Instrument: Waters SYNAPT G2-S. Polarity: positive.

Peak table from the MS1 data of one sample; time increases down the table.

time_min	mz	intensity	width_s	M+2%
16.97	514.293	2.5e2	2	-
17.01	447.272	1.6e2	3	-
17.02	256.962	2.4e2	1	-
17.03	158.014	3.0e2	4	-
17.03	129.102	2.4e2	2	-
17.03	325.213	1.6e2	3	-
17.04	230.248	1.6e2	2	-
17.04	194.116	2.2e2	1	-
17.04	171.114	1.3e2	2	-
17.05	240.231	1.7e2	1	-
17.05	153.139	1.3e2	1	-
17.05	139.123	2.8e2	1	-
17.05	147.010	1.7e2	1	-
17.05	279.094	1.6e2	3	-
17.05	229.051	1.3e2	3	-
17.08	291.134	2.5e2	1	-
17.08	124.024	1.4e2	4	-
17.09	308.707	1.9e2	1	-
17.09	448.259	1.6e2	2	-
17.10	171.149	2.1e2	2	-
17.11	59.061	1.7e2	3	-
17.11	331.215	1.6e2	1	-
17.11	333.146	1.6e2	1	-
17.11	279.093	1.8e2	1	-
17.12	256.964	2.0e2	3	-
17.12	301.285	1.8e2	2	-
17.12	477.259	2.2e2	1	-
17.12	205.161	1.7e2	1	-
17.13	149.024	1.7e2	2	-
17.13	365.212	1.4e2	2	-
17.15	374.312	1.8e2	3	-
17.15	331.215	2.5e2	2	-
17.16	325.212	1.8e2	3	-
17.16	59.061	1.6e2	2	-
17.16	199.180	1.6e2	2	-
17.17	446.267	2.8e2	6	-
17.17	125.107	1.4e2	3	-
17.18	129.103	1.8e2	5	-
17.22	171.151	1.6e2	3	-
17.23	240.231	2.5e2	3	-
17.23	374.317	2.4e2	6	-
17.23	147.011	1.8e2	2	-
17.23	192.157	2.0e2	1	-
17.23	301.283	1.7e2	7	-
17.24	446.272	1.6e2	1	-
17.24	513.310	1.3e2	1	-
17.25	291.140	2.1e2	1	-
17.25	171.149	2.3e2	2	-
17.26	492.282	1.7e2	3	-
17.26	199.180	1.8e2	3	-
17.27	104.993	1.6e2	2	-
17.28	446.267	2.6e2	3	-
17.29	157.975	2.1e2	2	-
17.29	129.102	2.6e2	2	-
17.29	171.115	1.5e2	2	-
17.30	167.154	2.7e2	1	-
17.30	229.050	1.8e2	2	-
17.30	308.708	1.9e2	2	-
17.31	256.964	2.3e2	2	-
17.31	171.113	1.7e2	1	-
17.33	125.107	1.5e2	2	-
17.33	194.117	1.6e2	2	-
17.34	240.231	2.1e2	2	-
17.34	129.103	2.4e2	1	-
17.34	448.255	1.9e2	10	-
17.34	421.235	1.7e2	1	-
17.36	230.248	2.0e2	1	-
17.38	331.715	1.7e2	3	-
17.38	149.024	1.4e2	3	-
17.38	301.285	1.8e2	2	-
17.39	477.264	1.8e2	2	-
17.39	125.107	1.3e2	2	-
17.39	291.136	2.8e2	5	-
17.39	199.182	1.4e2	1	-
17.39	139.123	2.6e2	1	-
17.40	331.215	2.1e2	2	-
17.40	325.211	1.6e2	7	-
17.40	157.975	1.4e2	3	-
17.41	279.092	1.8e2	6	-
17.41	448.249	1.7e2	2	-
17.44	153.139	1.5e2	3	-
17.47	240.233	2.2e2	3	-
17.47	240.230	1.4e2	2	-
17.48	558.320	1.6e2	2	-
17.49	205.162	1.5e2	3	-
17.49	301.284	2.0e2	2	-
17.49	171.113	1.5e2	2	-
17.50	139.123	2.9e2	2	-
17.50	331.214	2.5e2	2	-
17.51	447.258	2.0e2	1	-
17.51	192.159	1.3e2	2	-
17.53	240.231	2.0e2	2	-
17.53	150.113	1.8e2	2	-
17.53	171.149	2.4e2	1	-
17.54	421.233	1.3e2	1	-
17.55	205.162	2.2e2	3	-
17.56	194.117	2.0e2	3	-
17.56	279.094	2.9e2	1	-
17.56	230.247	1.8e2	2	-
17.56	448.257	1.5e2	7	-
